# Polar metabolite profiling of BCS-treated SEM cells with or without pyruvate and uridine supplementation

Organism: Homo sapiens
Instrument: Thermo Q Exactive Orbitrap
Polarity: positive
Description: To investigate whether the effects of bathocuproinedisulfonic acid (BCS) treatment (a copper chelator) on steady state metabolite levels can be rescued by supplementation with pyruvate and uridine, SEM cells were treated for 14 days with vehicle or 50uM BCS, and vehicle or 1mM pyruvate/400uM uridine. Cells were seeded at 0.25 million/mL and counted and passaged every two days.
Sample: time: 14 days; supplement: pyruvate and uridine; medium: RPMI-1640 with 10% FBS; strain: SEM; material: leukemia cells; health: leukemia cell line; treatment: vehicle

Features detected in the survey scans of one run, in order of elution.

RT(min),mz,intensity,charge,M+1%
7.64,231.097,3.5e5,-,-
7.64,294.053,2.9e5,-,-
7.64,189.086,1.8e5,-,-
7.64,303.081,1.2e5,-,-
7.64,410.008,1.2e5,-,-
7.64,262.091,8.6e4,-,-
7.64,223.032,7.7e4,-,-
7.64,200.037,4.0e4,-,-
7.66,128.070,6.2e5,1,7
7.66,786.156,2.1e5,1,27
7.66,192.123,5.3e4,-,-
7.66,611.177,4.3e4,-,-
7.69,177.159,1.7e5,-,-
7.69,146.081,1.1e5,-,-
7.69,166.097,4.1e4,-,-
7.72,206.102,3.0e5,-,-
7.72,229.154,1.1e5,-,-
7.72,354.983,4.2e4,-,-
7.74,170.128,3.2e5,-,-
7.74,257.026,1.2e5,-,-
7.77,132.102,5.9e5,-,-
7.77,249.107,5.8e5,-,-
7.77,139.119,5.0e5,-,-
7.77,124.100,4.1e5,-,-
7.77,231.097,3.2e5,-,-
7.77,221.112,2.6e5,-,-
7.77,70.065,1.8e5,-,-
7.77,319.075,1.7e5,-,-
7.77,219.097,1.7e5,-,-
7.77,161.092,1.7e5,-,-
7.77,440.941,6.2e4,-,-
7.77,113.071,4.3e4,-,-
7.77,198.185,4.2e4,-,-
7.79,152.056,5.2e5,-,-
7.79,252.107,1.5e5,-,-
7.79,430.089,1.2e5,-,-
7.79,164.066,8.3e4,-,-
7.79,280.102,4.8e4,-,-
7.79,199.071,4.5e4,-,-
7.82,155.114,5.5e4,-,-
7.82,317.096,4.8e4,-,-
7.82,261.120,4.6e4,-,-
7.82,237.195,4.5e4,-,-
7.84,327.102,1.8e5,-,-
7.84,304.050,8.5e4,-,-
7.84,247.057,5.8e4,-,-
7.84,229.042,5.4e4,-,-
7.87,434.332,5.2e4,-,-
7.89,255.008,8.4e4,-,-
7.89,597.968,7.0e4,-,-
7.89,359.011,5.2e4,-,-
7.89,87.044,3.9e4,-,-
7.92,103.039,5.8e4,-,-
7.92,162.105,4.8e4,-,-
7.92,314.033,4.4e4,-,-
7.92,201.123,4.1e4,-,-
7.94,134.081,1.4e5,-,-
7.94,144.102,1.3e5,-,-
7.94,195.037,1.1e5,-,-
7.94,177.148,3.9e4,-,-
7.97,297.092,7.9e4,-,-
7.99,145.099,6.4e5,-,-
7.99,158.154,6.3e5,-,-
7.99,127.061,6.3e5,-,-
7.99,250.091,6.2e5,-,-
7.99,322.075,6.1e5,-,-
7.99,219.097,5.9e5,-,-
7.99,111.091,5.8e5,-,-
7.99,161.092,5.7e5,-,-
7.99,329.060,5.2e5,-,-
7.99,70.065,5.2e5,-,-
7.99,239.148,5.2e5,-,-
7.99,136.075,5.1e5,-,-
7.99,296.096,5.0e5,-,-
7.99,168.011,4.9e5,-,-
7.99,143.081,4.8e5,-,-
7.99,158.117,4.8e5,-,-
7.99,171.076,4.3e5,-,-
7.99,160.133,4.2e5,-,-
7.99,167.081,4.0e5,-,-
7.99,294.081,4.0e5,-,-
7.99,260.076,3.6e5,-,-
7.99,276.070,3.6e5,-,-
7.99,230.113,3.1e5,-,-
7.99,187.180,3.0e5,-,-
7.99,202.180,2.8e5,-,-
7.99,155.081,2.8e5,-,-
7.99,124.087,2.8e5,-,-
7.99,194.117,2.8e5,-,-
7.99,101.071,2.7e5,-,-
7.99,129.066,2.6e5,-,-
7.99,125.071,2.4e5,-,-
7.99,111.055,2.3e5,-,-
7.99,203.175,2.2e5,-,-
7.99,112.039,2.2e5,-,-
7.99,295.112,2.2e5,-,-
7.99,141.066,2.1e5,-,-
7.99,191.102,2.0e5,-,-
7.99,172.060,2.0e5,-,-
7.99,256.175,1.9e5,-,-
7.99,300.200,1.8e5,-,-
7.99,153.065,1.7e5,-,-
7.99,266.087,1.7e5,-,-
7.99,157.169,1.7e5,-,-
7.99,112.050,1.5e5,-,-
7.99,248.076,1.5e5,-,-
7.99,202.071,1.5e5,-,-
7.99,213.123,1.4e5,-,-
7.99,186.076,1.4e5,-,-
7.99,344.226,1.4e5,-,-
7.99,388.252,1.4e5,-,-
7.99,258.060,1.4e5,-,-
7.99,176.139,1.4e5,-,-
7.99,234.096,1.3e5,-,-
7.99,400.241,1.3e5,-,-
7.99,115.050,1.3e5,-,-
7.99,283.174,1.3e5,-,-
7.99,177.087,1.2e5,-,-
7.99,137.071,1.2e5,-,-
7.99,216.086,1.2e5,-,-
7.99,159.076,1.1e5,-,-
7.99,315.080,1.0e5,-,-
7.99,187.071,1.0e5,-,-
7.99,134.117,9.8e4,-,-
7.99,196.060,9.5e4,-,-
7.99,312.113,9.0e4,-,-
7.99,316.062,8.7e4,-,-
7.99,126.055,8.4e4,-,-
7.99,85.028,8.4e4,-,-
7.99,246.059,7.8e4,-,-
7.99,432.053,7.8e4,-,-
8.02,351.041,1.7e5,-,-
8.02,630.044,1.4e5,-,-
8.02,284.196,7.6e4,-,-
8.04,205.190,3.0e5,-,-
8.04,202.082,8.3e4,-,-
8.04,141.091,4.7e4,-,-
8.07,161.164,1.6e5,-,-
8.07,112.075,6.5e4,-,-
8.07,380.146,4.4e4,-,-
8.09,209.003,8.1e4,-,-
8.12,151.029,2.5e5,-,-
8.12,163.071,8.0e4,-,-
8.12,164.143,5.3e4,-,-
8.12,185.164,5.1e4,-,-
8.14,185.055,4.4e5,-,-
8.14,336.022,2.5e5,-,-
8.14,167.045,1.6e5,-,-
8.14,244.128,1.5e5,-,-
8.14,178.122,1.5e5,-,-
8.14,137.034,8.3e4,-,-
8.14,147.022,8.0e4,-,-
8.14,404.058,5.5e4,-,-
8.14,166.045,5.4e4,-,-
8.14,152.128,5.2e4,-,-
8.14,171.051,4.8e4,-,-
8.17,149.026,6.3e5,-,-
8.17,154.043,5.5e5,-,-
8.17,171.063,2.5e5,-,-
8.17,174.062,2.2e5,-,-
8.17,130.086,1.5e5,-,-
8.17,367.092,1.1e5,-,-
8.17,359.037,1.1e5,-,-
8.17,74.023,1.1e5,-,-
8.17,469.274,1.0e5,-,-
8.17,329.071,9.8e4,-,-
8.17,77.027,7.0e4,-,-
8.17,184.112,4.8e4,-,-
8.19,106.086,6.0e5,-,-
8.19,102.127,3.5e5,-,-
8.19,148.096,2.7e5,-,-
8.19,331.043,1.3e5,-,-
8.19,225.048,1.3e5,-,-
8.19,75.100,1.1e5,-,-
8.19,216.058,7.6e4,-,-
8.19,213.015,6.2e4,-,-
8.22,247.128,3.2e5,-,-
8.22,303.048,1.2e5,-,-
8.22,326.087,8.5e4,-,-
8.22,123.099,6.6e4,-,-
8.22,158.165,5.5e4,-,-
8.22,171.040,5.4e4,-,-
8.24,203.102,2.9e5,-,-
8.24,298.092,1.5e5,-,-
8.24,510.046,8.5e4,-,-
8.24,153.090,8.4e4,-,-
8.24,79.450,7.8e4,-,-
8.27,433.328,1.9e5,-,-
8.27,366.114,1.8e5,-,-
8.27,413.060,1.3e5,-,-
8.27,358.053,1.0e5,-,-
8.27,376.063,7.4e4,-,-
8.29,173.020,6.0e5,-,-
8.29,501.052,5.6e5,-,-
8.29,497.058,5.3e5,-,-
8.29,122.096,4.5e5,-,-
8.29,204.086,4.1e5,-,-
8.29,285.012,4.0e5,-,-
8.29,98.984,3.7e5,-,-
8.29,253.103,3.7e5,-,-
8.29,246.000,3.0e5,-,-
8.29,332.059,3.0e5,-,-
8.29,349.085,3.0e5,-,-
8.29,360.966,2.9e5,-,-
8.29,167.033,2.6e5,-,-
8.29,292.114,2.6e5,-,-
8.29,195.061,2.5e5,-,-
8.29,514.053,2.5e5,-,-
8.29,197.044,2.5e5,-,-
8.29,291.020,1.9e5,-,-
8.29,180.086,1.8e5,-,-
8.29,660.058,1.5e5,-,-
8.29,645.012,1.3e5,-,-
8.29,289.030,1.2e5,-,-
8.29,354.082,1.1e5,-,-
8.29,143.045,9.0e4,-,-
8.29,206.102,8.3e4,-,-
8.29,183.101,7.7e4,-,-
8.29,351.027,7.4e4,-,-
8.29,139.039,7.4e4,-,-
8.32,499.055,6.4e5,-,-
8.32,393.048,5.4e5,-,-
8.32,155.045,4.6e5,-,-
8.32,283.048,4.0e5,-,-
8.32,305.000,3.9e5,-,-
8.32,168.076,3.7e5,-,-
8.32,293.037,3.5e5,-,-
8.32,450.045,3.5e5,-,-
8.32,707.068,3.4e5,-,-
8.32,250.987,3.3e5,-,-
8.32,307.064,3.1e5,-,-
8.32,810.126,3.0e5,1,28
8.32,340.985,2.9e5,-,-
8.32,183.086,2.9e5,-,-
8.32,258.044,2.9e5,-,-
8.32,389.054,2.8e5,-,-
8.32,270.147,2.7e5,-,-
8.32,721.048,2.5e5,-,-
8.32,194.084,2.4e5,-,-
8.32,245.065,2.4e5,-,-
8.32,495.061,2.3e5,-,-
8.32,245.112,2.2e5,-,-
8.32,207.061,2.2e5,-,-
8.32,182.027,2.2e5,-,-
8.32,160.024,2.0e5,-,-
8.32,178.034,1.9e5,-,-
8.32,552.058,1.8e5,-,-
8.32,399.085,1.7e5,-,-
8.32,118.013,1.7e5,-,-
8.32,532.065,1.7e5,-,-
8.32,658.061,1.6e5,-,-
8.32,185.044,1.6e5,-,-
8.32,189.050,1.6e5,-,-
8.32,244.081,1.6e5,-,-
8.32,322.007,1.5e5,-,-
8.32,79.228,1.4e5,-,-
8.32,79.007,1.4e5,-,-
8.32,172.024,1.4e5,-,-
8.32,569.059,1.4e5,-,-
8.32,132.029,1.4e5,-,-
8.32,605.059,1.4e5,-,-
8.32,300.993,1.3e5,-,-
8.32,129.138,1.3e5,-,-
8.32,113.023,1.3e5,-,-
8.32,554.052,1.2e5,-,-
8.32,79.450,1.2e5,-,-
8.32,295.189,1.2e5,-,-
8.32,662.056,1.2e5,-,-
8.32,142.050,1.1e5,-,-
8.32,89.107,1.1e5,-,-
8.32,131.034,1.1e5,-,-
8.32,147.076,1.1e5,-,-
8.32,289.054,1.1e5,-,-
8.32,129.066,1.1e5,-,-
8.32,220.081,1.1e5,-,-
8.32,127.050,1.0e5,-,-
8.32,160.060,9.7e4,-,-
8.32,119.034,9.6e4,-,-
8.32,213.094,9.4e4,-,-
8.32,131.045,9.2e4,-,-
8.32,329.117,9.0e4,-,-
8.32,169.086,8.7e4,-,-
8.32,383.215,8.5e4,-,-
8.32,283.078,8.0e4,-,-
8.32,607.058,8.0e4,-,-
8.32,79.672,7.8e4,-,-
8.32,78.785,7.7e4,-,-
8.32,341.042,7.5e4,-,-
8.32,134.018,7.0e4,-,-
8.32,117.113,6.9e4,-,-
8.32,664.053,6.7e4,-,-
8.32,609.053,6.5e4,-,-
8.32,276.195,5.8e4,-,-
8.34,164.055,6.0e5,-,-
8.34,147.028,5.8e5,-,-
8.34,233.026,5.6e5,-,-
8.34,391.051,5.4e5,-,-
8.34,287.043,5.2e5,-,-
8.34,129.018,4.9e5,-,-
8.34,215.066,4.8e5,-,-
8.34,242.086,4.7e5,-,-
8.34,146.165,4.2e5,-,-
8.34,90.055,4.0e5,-,-
8.34,157.013,3.9e5,-,-
8.34,224.076,3.8e5,-,-
8.34,84.044,3.6e5,-,-
8.34,162.039,3.4e5,-,-
8.34,189.039,3.1e5,-,-
8.34,230.005,3.1e5,-,-
8.34,255.118,3.0e5,-,-
8.34,503.049,2.7e5,-,-
8.34,168.011,2.6e5,-,-
8.34,181.037,2.5e5,-,-
8.34,227.102,2.5e5,-,-
8.34,240.071,2.4e5,-,-
8.34,236.013,2.2e5,-,-
8.34,344.039,2.0e5,-,-
8.34,162.076,1.8e5,-,-
8.34,118.050,1.7e5,-,-
8.34,219.061,1.7e5,-,-
8.34,193.047,1.5e5,-,-
8.34,140.034,1.5e5,-,-
8.34,274.066,1.5e5,-,-
8.34,138.055,1.4e5,-,-
8.34,158.044,1.4e5,-,-
8.34,289.039,1.4e5,-,-
8.34,130.061,1.4e5,-,-
8.34,85.028,1.4e5,-,-
8.34,206.066,1.4e5,-,-
8.34,201.050,1.3e5,-,-
8.34,168.068,1.3e5,-,-
8.34,364.066,1.2e5,-,-
8.34,241.059,1.2e5,-,-
8.34,101.023,1.2e5,-,-
8.34,401.101,1.1e5,-,-
8.34,268.102,1.1e5,-,-
8.34,383.091,1.1e5,-,-
8.34,315.079,1.1e5,-,-
8.34,230.045,1.1e5,-,-
8.34,314.033,1.1e5,-,-
8.34,261.060,1.0e5,-,-
8.34,89.059,9.8e4,-,-
8.34,397.042,9.8e4,-,-
8.34,406.130,9.5e4,-,-
8.34,270.117,9.4e4,-,-
8.34,229.956,9.3e4,-,-
8.34,126.018,9.0e4,-,-
8.34,90.018,8.5e4,-,-
8.34,656.064,7.9e4,-,-
8.34,530.049,7.6e4,-,-
8.34,304.065,7.5e4,-,-
8.34,384.148,7.3e4,-,-
8.34,139.075,6.9e4,-,-
8.34,123.080,6.7e4,-,-
8.34,211.096,6.7e4,-,-
8.34,262.091,6.3e4,-,-
8.37,442.057,3.6e5,-,-
8.37,395.044,3.0e5,-,-
8.37,176.055,3.0e5,-,-
8.37,437.008,2.2e5,-,-
8.37,301.076,2.1e5,-,-
8.37,235.092,1.9e5,-,-
8.37,194.102,1.7e5,-,-
8.37,100.039,1.6e5,-,-
8.37,273.069,1.4e5,-,-
8.37,171.076,1.1e5,-,-
8.37,259.092,1.0e5,-,-
8.37,269.210,9.2e4,-,-
8.37,322.075,9.2e4,-,-
8.37,279.042,8.6e4,-,-
8.37,305.057,8.6e4,-,-
8.37,115.061,8.1e4,-,-
8.37,200.037,5.9e4,-,-
8.39,584.086,2.0e5,-,-
8.39,414.043,2.0e5,-,-
8.39,414.030,1.2e5,-,-
8.39,431.000,1.1e5,-,-
8.39,174.087,9.4e4,-,-
8.39,145.099,8.2e4,-,-
8.39,255.058,7.5e4,-,-
8.42,415.026,5.2e5,1,14
8.42,432.053,2.2e5,-,-
8.42,431.069,1.2e5,-,-
8.42,760.574,1.1e5,-,-
8.44,319.075,4.2e5,-,-
8.44,134.081,1.9e5,-,-
8.47,258.109,4.0e5,-,-
8.49,249.107,5.1e5,-,-
8.49,293.097,4.0e5,-,-
8.49,265.102,3.1e5,-,-
8.49,192.086,2.6e5,-,-
8.49,185.092,2.2e5,-,-
8.49,321.091,2.2e5,-,-
8.49,277.102,1.6e5,-,-
8.49,263.086,1.3e5,-,-
8.49,146.081,1.2e5,-,-
8.49,201.087,1.2e5,-,-
8.49,302.097,1.1e5,-,-
8.49,382.076,8.9e4,-,-
8.49,230.113,6.9e4,-,-
